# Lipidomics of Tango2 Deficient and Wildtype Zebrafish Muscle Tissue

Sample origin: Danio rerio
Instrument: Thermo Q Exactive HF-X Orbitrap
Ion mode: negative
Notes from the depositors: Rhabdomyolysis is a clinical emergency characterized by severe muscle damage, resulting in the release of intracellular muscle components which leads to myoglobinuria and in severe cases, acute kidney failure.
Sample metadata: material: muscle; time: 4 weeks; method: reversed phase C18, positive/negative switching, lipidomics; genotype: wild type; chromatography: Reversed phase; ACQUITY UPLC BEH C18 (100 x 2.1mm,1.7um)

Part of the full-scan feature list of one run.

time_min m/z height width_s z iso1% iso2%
11.33 793.6264 5.5e5 9 - - -
11.33 731.6110 3.7e5 6 - - -
11.35 1151.7830 1.4e6 5 1 53 -
11.35 718.5760 9.9e5 8 1 39 -
11.35 1135.7888 7.8e5 14 - - -
11.35 1462.1249 6.3e5 9 1 96 -
11.37 827.6310 2.0e6 8 - - -
11.37 1606.1876 1.6e6 6 1 115 -
11.37 767.6119 1.5e6 6 - - -
11.37 1580.1745 1.2e6 8 1 79 -
11.37 874.5832 9.5e5 6 - - -
11.37 1552.1630 7.9e5 9 - - -
11.37 1577.1740 6.6e5 6 - - -
11.37 628.0429 4.4e5 6 - - -
11.39 1568.1889 2.8e6 6 1 77 102
11.39 1488.1418 2.0e6 9 1 102 98
11.39 1582.1797 1.8e6 6 1 88 85
11.39 867.6335 1.2e6 9 - - -
11.39 1567.1926 1.1e6 11 - - -
11.39 1663.2001 1.1e6 5 - - -
11.39 1556.1657 1.1e6 10 1 63 -
11.39 1637.2085 8.4e5 6 - - -
11.39 766.5759 7.0e5 13 - - -
11.39 1609.2037 6.0e5 5 - - -
11.39 1563.1611 5.4e5 9 - - -
11.39 1662.1938 4.9e5 6 - - -
11.41 1514.1566 2.9e6 8 1 95 57
11.41 281.2492 2.8e6 8 - - -
11.41 283.2645 1.4e6 9 - - -
11.41 1688.2053 1.3e6 8 1 102 62
11.41 1544.1694 1.2e6 6 1 107 -
11.41 508.3413 1.2e6 6 - - -
11.41 1561.2008 8.7e5 5 - - -
11.41 940.6587 7.2e5 5 - - -
11.41 490.3312 5.5e5 5 - - -
11.41 1465.9770 4.9e5 30 - - -
11.41 231.0639 4.8e5 70 - - -
11.44 1617.2567 2.0e6 6 1 91 -
11.44 1610.1937 1.8e6 6 1 94 71
11.44 832.1647 1.2e6 9 - - -
11.44 1672.2438 1.2e6 8 1 100 -
11.44 946.5879 1.1e6 6 1 40 -
11.44 798.6462 5.7e5 9 - - -
11.44 1531.1562 5.7e5 13 - - -
11.44 884.5748 5.1e5 8 - - -
11.44 1604.2257 4.9e5 10 - - -
11.46 1019.5431 1.7e6 10 1 61 -
11.46 848.6497 1.2e6 6 1 79 -
11.46 854.6771 1.2e6 9 - - -
11.46 916.6773 1.1e6 5 - - -
11.46 1279.8298 1.1e6 6 1 116 -
11.46 821.0792 6.2e5 59 - - -
11.46 843.6362 6.1e5 9 - - -
11.46 367.0180 4.0e5 27 - - -
11.48 757.6249 2.7e6 6 - - -
11.48 824.6214 2.7e6 9 1 41 -
11.48 790.5791 2.2e6 8 1 52 -
11.48 817.6499 2.2e6 8 - - -
11.48 861.6397 1.7e6 9 - - -
11.48 1564.1731 1.2e6 15 1 117 -
11.48 863.5391 1.1e6 8 - - -
11.48 624.5594 5.2e5 6 - - -
11.48 811.5339 5.2e5 8 - - -
11.50 1571.2174 2.6e6 4 - - -
11.50 880.5708 1.9e6 6 1 68 -
11.50 976.6826 1.8e6 6 1 71 -
11.50 218.8678 1.7e6 19 - - -
11.50 349.2754 1.4e6 6 - - -
11.50 1584.2045 1.3e6 5 - - -
11.50 793.6003 1.3e6 6 - - -
11.50 1643.2734 1.3e6 5 1 85 -
11.50 828.6615 1.1e6 9 - - -
11.50 871.6205 9.6e5 6 - - -
11.50 729.5632 9.2e5 10 - - -
11.50 1502.1591 7.7e5 5 - - -
11.50 785.6364 7.1e5 5 - - -
11.50 677.6475 6.7e5 8 - - -
11.50 801.6191 6.0e5 11 - - -
11.50 590.5538 5.2e5 5 - - -
11.50 465.4681 4.7e5 13 - - -
11.52 600.5147 2.7e6 8 1 47 35
11.52 822.6527 2.1e6 6 1 55 -
11.52 818.5950 1.9e6 12 1 53 -
11.52 868.6478 1.0e6 11 - - -
11.52 1535.1899 9.3e5 11 - - -
11.52 844.5514 8.9e5 5 - - -
11.52 920.6423 8.2e5 8 - - -
11.52 735.5842 6.9e5 25 - - -
11.52 851.5642 4.5e5 6 - - -
11.54 934.6571 1.6e6 8 1 76 -
11.54 1558.1711 7.7e5 8 1 100 -
11.54 689.4037 6.1e5 5 - - -
11.54 300.9911 3.2e5 10 - - -
11.56 753.5669 2.9e6 11 1 37 -
11.56 902.6409 1.4e6 8 - - -
11.56 1504.1882 7.6e5 6 - - -
11.56 851.6403 7.1e5 12 - - -
11.56 760.5187 6.4e5 13 - - -
11.56 1555.2138 6.3e5 12 1 100 -
11.56 1851.3322 5.4e5 5 - - -
11.56 521.0223 4.7e5 17 - - -
11.56 309.1742 4.7e5 66 - - -
11.58 1079.7104 2.2e6 7 1 69 -
11.58 1130.7076 1.5e6 8 1 73 -
11.58 838.5589 1.1e6 18 1 39 -
11.58 218.8752 1.1e6 10 - - -
11.58 1114.7363 9.8e5 5 1 71 -
11.58 480.3104 8.0e5 7 - - -
11.58 1789.2940 7.5e5 5 - - -
11.58 733.7095 6.2e5 17 - - -
11.58 1581.2287 4.6e5 8 1 111 -
11.58 248.9956 2.5e5 12 - - -
11.61 881.6800 2.1e6 7 1 56 -
11.61 780.6383 1.8e6 7 1 60 -
11.61 826.6429 1.4e6 7 1 39 -
11.61 1520.1689 1.4e6 5 1 104 -
11.61 1532.1675 1.3e6 8 1 117 64
11.61 844.4822 1.2e6 7 1 51 -
11.61 1516.1379 9.4e5 5 - - -
11.61 1547.1872 8.8e5 7 1 127 -
11.61 890.4894 8.7e5 5 - - -
11.61 1540.1347 6.7e5 5 - - -
11.61 1506.1491 6.3e5 8 - - -
11.61 819.0804 5.1e5 23 - - -
11.61 690.5423 4.7e5 8 - - -
11.61 837.5957 3.9e5 16 - - -
11.61 1765.9540 3.9e5 29 - - -
11.63 931.4924 2.2e6 8 1 54 17
11.63 281.2492 2.1e6 7 1 20 -
11.63 1512.1028 1.9e6 5 1 76 -
11.63 1543.2211 1.4e6 9 1 92 -
11.63 850.6366 1.3e6 12 - - -
11.63 908.6407 1.3e6 9 - - -
11.63 821.6571 1.2e6 8 - - -
11.63 802.5174 1.1e6 8 1 70 40
11.63 829.5332 1.1e6 8 - - -
11.63 1249.8170 1.0e6 5 1 58 -
11.63 889.4845 8.7e5 7 - - -
11.63 741.5644 7.2e5 14 - - -
11.63 828.5223 6.8e5 5 - - -
11.63 858.5368 6.6e5 5 - - -
11.63 862.5612 5.6e5 27 - - -
11.63 874.5146 4.5e5 5 - - -
11.63 784.5173 4.0e5 26 - - -
11.63 846.0831 3.6e5 21 - - -
11.65 810.6514 1.9e6 13 1 46 -
11.65 1567.2200 1.7e6 5 1 103 68
11.65 862.6136 1.3e6 13 1 54 -
11.65 936.6732 1.1e6 17 1 58 -
11.65 695.5481 1.1e6 10 1 49 -
11.65 863.5547 9.0e5 18 - - -
11.65 1611.2148 5.1e5 7 - - -
11.65 1143.7936 4.3e5 12 - - -
11.65 471.0252 3.4e5 37 - - -
11.65 488.1868 2.5e5 10 - - -
11.67 642.5852 2.9e6 7 1 45 -
11.67 754.6227 2.5e6 7 1 54 -
11.67 800.6284 2.1e6 7 1 54 -
11.67 790.6018 1.4e6 8 1 42 42
11.67 1165.8004 1.1e6 5 1 82 -
11.67 678.5622 9.1e5 7 - - -
11.67 853.6666 8.6e5 5 - - -
11.67 930.6942 8.1e5 10 - - -
11.67 1149.8052 7.8e5 5 1 62 -
11.67 730.6210 4.9e5 29 - - -
11.67 1553.2218 4.2e5 9 - - -
11.67 620.5639 3.9e5 9 - - -
11.67 323.0124 2.8e5 13 - - -
11.69 1117.7759 3.0e6 6 1 79 -
11.69 872.6432 1.9e6 14 1 60 -
11.69 1517.2077 1.2e6 5 - - -
11.69 766.5786 1.1e6 14 1 47 -
11.69 831.6611 7.4e5 13 - - -
11.69 839.6022 6.3e5 5 - - -
11.69 636.5609 5.7e5 7 - - -
11.69 830.3738 5.4e5 5 - - -
11.69 1594.2380 4.7e5 13 - - -
11.69 713.1319 4.5e5 23 - - -
11.69 531.7989 3.2e5 14 - - -
11.69 420.9909 2.5e5 14 - - -
11.71 830.6424 2.3e6 9 - - -
11.71 907.6939 6.7e5 5 - - -
11.71 1335.8557 5.4e5 5 - - -
11.71 731.6956 5.0e5 20 - - -
11.71 1487.1964 4.9e5 5 - - -
11.71 813.6247 4.6e5 9 - - -
11.71 654.5852 4.5e5 7 - - -
11.71 558.1101 3.7e5 18 - - -
11.71 411.0065 3.2e5 22 - - -
11.71 501.0165 2.8e5 16 - - -
11.74 563.5544 2.2e6 8 1 36 -
11.74 716.5566 1.9e6 23 - - -
11.74 974.6695 1.4e6 5 1 44 -
11.74 599.5305 1.3e6 9 1 37 -
11.74 738.5994 9.6e5 9 - - -
11.74 835.6366 7.1e5 5 - - -
11.74 636.5961 6.0e5 6 - - -
11.74 626.5498 5.9e5 7 - - -
11.74 782.5360 5.0e5 19 - - -
11.74 1075.0802 3.3e5 8 - - -
11.74 218.9802 2.4e5 14 - - -
11.76 960.6734 2.7e6 7 1 58 44
11.76 816.6163 2.6e6 8 - - -
11.76 740.5627 1.8e6 16 - - -
11.76 756.5930 1.3e6 7 - - -
11.76 845.6694 1.3e6 12 - - -
11.76 900.6532 1.2e6 5 - - -
11.76 612.5587 1.2e6 8 - - -
11.76 566.5534 1.0e6 9 1 39 -
11.76 749.7061 5.6e5 10 1 62 -
11.76 836.5954 5.4e5 8 - - -
11.76 732.7002 4.0e5 16 - - -
11.76 311.1691 3.3e5 34 - - -
11.76 691.6623 2.9e5 8 - - -
11.76 715.6103 2.8e5 12 - - -
11.78 732.5575 2.5e6 8 1 47 12
11.78 789.6525 1.9e6 7 1 50 -
11.78 857.6793 1.4e6 7 - - -
11.78 772.6372 1.3e6 8 1 56 -
11.78 797.6563 1.0e6 5 - - -
11.78 1309.8406 1.0e6 9 1 80 -
11.78 723.5809 9.3e5 8 1 42 -
11.78 473.2836 8.0e5 55 - - -
11.78 832.6620 6.0e5 8 - - -
11.78 931.6957 4.6e5 10 - - -
11.78 431.0129 3.2e5 8 - - -
11.78 266.9868 2.4e5 17 - - -
11.80 826.6001 2.6e6 8 1 54 -
11.80 849.6736 2.1e6 7 1 54 -
11.80 610.5829 1.4e6 7 1 50 -
11.80 898.6582 9.7e5 7 1 62 -
11.80 709.5641 7.9e5 21 1 51 -
11.80 662.6104 7.8e5 8 - - -
11.80 656.5853 7.5e5 7 - - -
11.80 800.5488 3.6e5 22 - - -
11.80 891.5944 3.0e5 5 - - -
11.82 878.6511 2.7e6 7 1 75 58
11.82 888.6806 2.3e6 7 1 53 -
11.82 934.6574 1.9e6 9 1 53 -
11.82 829.6102 9.0e5 9 - - -
11.82 874.6400 6.9e5 8 - - -
11.82 905.6695 6.6e5 10 - - -
11.82 676.5922 2.8e5 12 - - -
11.82 248.9960 2.7e5 13 - - -
11.82 264.9906 2.5e5 12 - - -
11.85 792.6164 2.7e6 8 1 46 -
11.85 1570.2279 2.7e6 5 1 79 47
11.85 864.5765 2.1e6 7 1 73 29
11.85 732.5944 1.6e6 7 1 61 -
11.85 1569.2360 1.1e6 5 - - -
11.85 848.6012 1.1e6 5 1 84 -
11.85 349.2754 1.0e6 7 - - -
11.85 812.6216 8.8e5 7 - - -
11.85 790.5781 8.0e5 10 - - -
11.85 886.6203 7.3e5 5 - - -
11.85 717.5640 6.4e5 13 - - -
11.85 988.7065 5.8e5 8 1 72 -
11.85 1583.2378 5.3e5 5 - - -
11.85 747.7270 5.1e5 16 - - -
11.85 666.6081 3.1e5 9 - - -
11.85 906.1918 3.1e5 9 - - -
11.85 204.9893 2.0e5 10 - - -
11.87 624.5595 1.6e6 8 1 43 -
11.87 578.5530 1.5e6 8 1 49 -
11.87 1614.2559 1.0e6 5 1 111 -
11.87 745.7111 9.3e5 12 1 51 -
11.87 983.5253 8.5e5 7 1 84 -
11.87 647.6374 8.2e5 12 1 60 -
11.87 854.5514 7.2e5 7 1 73 -
11.87 614.5304 5.0e5 13 - - -
11.87 905.5496 4.1e5 9 - - -
11.87 924.6715 3.6e5 9 - - -
11.89 942.6745 1.9e6 7 1 72 -
11.89 826.6811 1.7e6 7 1 63 -
11.89 808.5963 1.5e6 9 1 76 -
11.89 1131.7922 1.0e6 13 1 59 -
11.89 844.6539 8.5e5 5 - - -
11.89 872.6865 7.5e5 8 1 62 -
11.89 815.6480 5.5e5 8 - - -
11.89 769.6404 4.9e5 12 - - -
11.89 777.7383 4.9e5 5 - - -
11.89 738.5105 3.0e5 15 - - -
11.89 677.6464 2.9e5 11 - - -
11.91 737.5975 1.7e6 20 - - -
11.91 1263.8342 1.6e6 7 1 68 32
11.91 806.3722 1.3e6 5 - - -
11.91 804.3770 1.2e6 5 - - -
11.91 794.6551 7.0e5 5 - - -
11.91 826.5623 6.9e5 30 1 54 -
11.91 644.5404 6.7e5 7 - - -
11.91 493.4638 5.4e5 7 - - -
11.91 1502.2071 4.6e5 9 - - -
11.91 763.7226 4.2e5 11 - - -
11.91 257.8195 3.9e5 17 - - -
11.91 219.8454 3.8e5 12 - - -
11.91 789.7372 3.5e5 17 - - -
11.91 591.5736 3.2e5 13 - - -
11.91 657.5480 2.9e5 8 - - -
11.91 255.2332 2.8e5 16 - - -
11.91 861.0560 2.8e5 9 - - -
11.91 773.7427 2.3e5 15 - - -
11.93 756.3557 2.6e6 8 1 41 27
11.93 799.6049 2.4e6 12 - - -
11.93 889.7065 2.3e6 7 1 42 -
11.93 829.6843 2.1e6 5 - - -
11.93 782.3735 1.3e6 9 1 36 -
11.93 640.5902 1.1e6 12 - - -
11.93 622.5798 8.8e5 5 - - -
11.93 838.6375 6.8e5 16 1 54 -
11.93 730.3422 4.7e5 7 - - -
11.93 840.6604 4.4e5 8 - - -
11.93 803.7521 4.2e5 29 - - -
11.93 527.4483 3.9e5 5 - - -
11.93 1548.2445 3.9e5 5 - - -
11.93 734.7126 3.2e5 11 - - -
11.93 481.0099 2.5e5 21 - - -
11.96 796.5514 2.8e6 7 1 50 -
11.96 819.6683 2.2e6 5 1 66 -
11.96 754.3597 2.0e6 9 1 55 -
11.96 759.6433 1.9e6 7 1 48 -
11.96 846.6701 1.1e6 7 - - -
11.96 780.3766 1.1e6 9 1 69 -
11.96 813.5436 8.9e5 8 - - -
11.96 881.6813 7.8e5 7 - - -
11.96 626.5749 6.1e5 8 - - -
11.96 770.5393 5.8e5 7 - - -
11.96 580.5694 5.8e5 11 - - -
11.96 479.4845 5.6e5 11 - - -
11.96 874.4952 5.3e5 5 - - -
11.96 719.5908 4.5e5 15 - - -
11.96 792.5946 4.3e5 7 - - -
11.96 736.5874 4.3e5 13 - - -
11.96 842.5491 3.9e5 5 1 62 -
11.96 663.6331 2.9e5 9 - - -
11.98 803.6691 1.6e6 7 1 56 -
11.98 936.6742 1.4e6 7 1 45 -
11.98 915.4970 1.4e6 7 1 72 -
11.98 920.6525 1.4e6 14 1 63 42
11.98 1038.7201 1.4e6 9 1 85 22
11.98 670.6018 1.2e6 8 - - -
11.98 281.2491 1.2e6 9 - - -
11.98 801.6679 1.1e6 7 - - -
11.98 1545.2101 1.1e6 7 1 64 -
11.98 640.5474 8.7e5 5 1 45 -
11.98 218.8678 8.5e5 11 - - -
11.98 464.3153 7.4e5 7 - - -
11.98 1465.9753 4.9e5 82 - - -
11.98 978.7021 4.9e5 7 - - -
11.98 446.3049 4.6e5 12 - - -
11.98 691.6626 3.8e5 9 - - -
12.00 892.6664 2.3e6 9 - - -
12.00 863.6932 1.7e6 5 1 52 -
12.00 768.6396 1.1e6 15 - - -
12.00 814.6437 1.0e6 5 - - -
12.00 846.6020 9.1e5 5 - - -
12.00 850.6132 9.0e5 9 - - -
12.00 903.6489 8.4e5 8 - - -
12.00 876.6273 6.9e5 5 - - -
12.00 676.6277 6.7e5 8 - - -
12.00 660.5733 6.1e5 5 - - -
12.00 864.5342 5.5e5 12 - - -
12.00 787.6487 4.5e5 26 - - -
12.00 751.6131 3.2e5 7 - - -
12.00 759.7265 3.1e5 9 - - -
12.02 810.6060 2.1e6 7 1 44 -
12.02 902.6959 1.8e6 8 1 53 -
12.02 908.6548 1.5e6 5 1 42 -
12.02 1016.7291 1.4e6 5 1 49 -
12.02 877.6313 9.6e5 11 - - -
12.02 851.6128 8.0e5 8 - - -
12.02 928.6307 6.9e5 5 - - -
12.02 946.6707 4.3e5 8 - - -
12.04 1054.7072 9.5e5 7 1 70 -
12.04 1541.2406 8.9e5 9 1 88 80
12.04 1081.7260 7.2e5 7 - - -
12.04 705.5629 5.3e5 8 - - -
12.04 207.1390 5.0e5 115 - - -
12.07 893.6711 2.1e6 9 1 69 -
12.07 713.6222 1.3e6 11 1 43 -
12.07 1673.3241 1.2e6 7 1 131 67
12.07 1877.4107 7.4e5 5 1 119 -
12.07 1648.3091 6.7e5 5 - - -
12.07 732.5832 6.4e5 7 - - -
12.07 301.6740 4.4e5 30 - - -
12.07 218.9800 3.7e5 16 - - -
12.09 1011.8752 2.3e6 8 1 81 26
12.09 909.6917 2.0e6 7 1 60 -
12.09 1689.3607 2.0e6 5 1 98 -
12.09 745.6123 1.1e6 42 1 63 -
12.09 1044.6130 1.1e6 5 1 69 -
12.09 1684.3538 1.0e6 4 - - -
12.09 990.7138 9.7e5 7 1 68 -
12.09 1725.3467 8.2e5 8 1 113 -
12.09 301.6878 7.3e5 8 - - -
12.09 883.5867 6.0e5 12 - - -
12.09 884.5910 5.6e5 7 - - -
12.09 1660.3221 5.6e5 5 1 156 -
12.09 650.6105 5.4e5 10 - - -
12.09 1700.3367 4.6e5 10 - - -
12.09 726.5840 4.6e5 7 - - -
